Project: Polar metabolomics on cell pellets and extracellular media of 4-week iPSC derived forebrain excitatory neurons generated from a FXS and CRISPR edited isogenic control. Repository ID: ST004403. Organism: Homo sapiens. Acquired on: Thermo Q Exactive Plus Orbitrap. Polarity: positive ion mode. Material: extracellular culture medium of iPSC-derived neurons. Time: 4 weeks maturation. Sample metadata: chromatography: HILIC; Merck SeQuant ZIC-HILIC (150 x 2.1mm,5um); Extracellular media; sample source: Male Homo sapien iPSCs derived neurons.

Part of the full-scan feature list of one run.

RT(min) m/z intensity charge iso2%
12.45 302.196 9.1e4 - -
12.45 173.092 8.6e4 - -
12.45 185.165 8.5e4 - -
12.45 237.196 7.9e4 - -
12.45 142.061 7.7e4 - -
12.45 173.082 7.7e4 - -
12.45 161.092 7.7e4 - -
12.45 158.093 7.6e4 - -
12.45 160.181 7.6e4 - -
12.45 159.077 7.5e4 - -
12.45 188.093 7.4e4 - -
12.45 583.276 7.3e4 - -
12.45 182.118 6.8e4 - -
12.45 189.114 6.7e4 - -
12.45 128.090 6.6e4 - -
12.45 309.227 6.2e4 - -
12.45 173.165 5.9e4 - -
12.45 154.061 5.8e4 - -
12.47 194.085 2.9e5 - -
12.47 99.092 2.8e5 - -
12.47 101.108 2.4e5 - -
12.47 127.062 8.5e4 - -
12.47 180.113 7.0e4 - -
12.47 187.144 7.0e4 - -
12.47 136.112 6.9e4 - -
12.47 322.077 6.9e4 - -
12.47 161.082 6.6e4 - -
12.47 89.060 6.2e4 - -
12.47 181.097 6.0e4 - -
12.47 279.101 4.3e4 - -
12.47 107.071 4.0e4 - -
12.47 135.117 3.8e4 - -
12.50 147.106 1.6e5 - -
12.50 289.041 6.6e4 - -
12.50 128.144 6.4e4 - -
12.50 135.081 5.7e4 - -
12.50 215.158 5.4e4 - -
12.50 211.072 5.3e4 - -
12.50 140.071 5.3e4 - -
12.50 129.055 5.2e4 - -
